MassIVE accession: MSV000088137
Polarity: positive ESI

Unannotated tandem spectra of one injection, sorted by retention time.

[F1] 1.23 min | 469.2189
469.2179;100
379.1877;11
325.1755;10
116.0708;7
84.0811;6
324.1664;6
224.1158;6
391.9843;5
70.0655;5
433.8871;5
207.1142;5
258.9137;5
253.1541;5
186.0523;5
115.0977;4
158.1479;4
93.0515;4
146.8971;4
64.9242;4
66.9056;4

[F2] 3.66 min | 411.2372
81.0700;100
95.0855;73
394.3107;71
93.0699;68
122.0966;62
107.0856;61
133.1015;59
119.0857;57
161.1325;54
273.2212;53
131.0859;53
149.0963;51
121.1013;47
147.1170;46
105.0700;45
109.1013;44
145.1013;43
411.2352;41
99.0805;39
123.0806;39
255.2108;37
69.0702;36
85.0649;36
55.0547;36
109.0650;35
67.0546;34
159.1169;34
95.0493;34
135.1171;33
79.0544;33
157.1014;33
120.0809;32
125.0963;31
183.1173;31
175.1120;31
171.1169;30

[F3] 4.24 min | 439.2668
81.0701;100
95.0856;95
133.1015;87
107.0856;81
93.0700;75
85.0649;72
387.2533;70
121.1014;63
369.2428;61
109.1014;55
159.1169;51
149.0963;51
147.1170;50
69.0702;49
119.0858;48
131.0858;48
105.0700;48
145.1015;46
99.0804;45
175.1122;42
439.2669;41
157.1012;40
185.1329;40
351.2317;38
221.1533;36
135.1170;35
219.1382;34
201.1281;34
183.1171;34
173.1323;34
83.0856;33
405.2645;32
67.0545;31
125.0602;31
135.0806;31
189.1277;30

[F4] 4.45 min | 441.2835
95.0856;100
81.0701;91
254.1753;88
93.0700;74
107.0856;72
133.1016;69
109.1014;67
147.1171;59
119.0857;55
85.0649;55
236.1646;52
159.1169;51
149.0961;50
145.1013;46
79.0544;46
114.0917;45
105.0701;45
135.1171;45
121.1015;44
67.0546;44
69.0702;43
175.1120;43
389.2692;43
175.1485;42
387.2525;40
131.0859;39
135.0809;39
369.2432;38
161.1326;38
221.1540;38
99.0804;37
97.0649;37
123.0807;32
157.1014;31
173.1327;30
111.0442;30

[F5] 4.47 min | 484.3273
81.0701;100
95.0856;96
180.1023;73
133.1015;66
135.1171;60
99.0806;60
93.0700;58
145.1015;54
131.0858;53
191.1072;50
221.1539;49
107.0857;48
119.0858;46
159.1170;46
69.0702;46
219.1380;46
413.2692;45
121.1015;44
431.2791;44
85.0649;43
105.0700;42
161.1324;40
149.0964;40
109.1013;40
79.0544;40
193.1229;36
433.2950;35
147.1171;34
67.0546;34
185.1328;34
201.1281;33
395.2592;32
135.0809;32
175.1120;31
97.0650;30
449.2896;30

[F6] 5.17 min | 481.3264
481.3283;100
81.0702;22
95.0858;19
121.1017;18
355.2634;16
93.0701;15
147.1174;13
109.1015;11
149.1326;11
175.1485;10
123.1171;10
110.0603;10
69.0702;10
135.1174;9
427.3219;9
55.0548;9
327.2691;9
159.1172;9
83.0857;9
97.1014;9
119.0858;9
67.0546;8
161.1326;8
85.0649;7
101.0598;7
149.0965;7
123.0807;7
213.1655;7
107.0857;7
89.0598;7
71.0859;7
165.0912;7
99.0443;6
161.0964;6
201.1283;6
91.8873;6

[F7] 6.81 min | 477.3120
477.3123;100
105.0703;12
95.0857;9
121.1016;8
107.0859;7
123.1172;7
81.0701;6
109.1015;6
149.0963;6
424.0822;5
164.0747;5
135.1171;5
398.4260;5
133.1016;5
257.7800;5
159.1169;5
145.0051;5
395.8830;5
429.1126;4
298.3298;4
53.0343;4
56.0868;4
69.0704;4
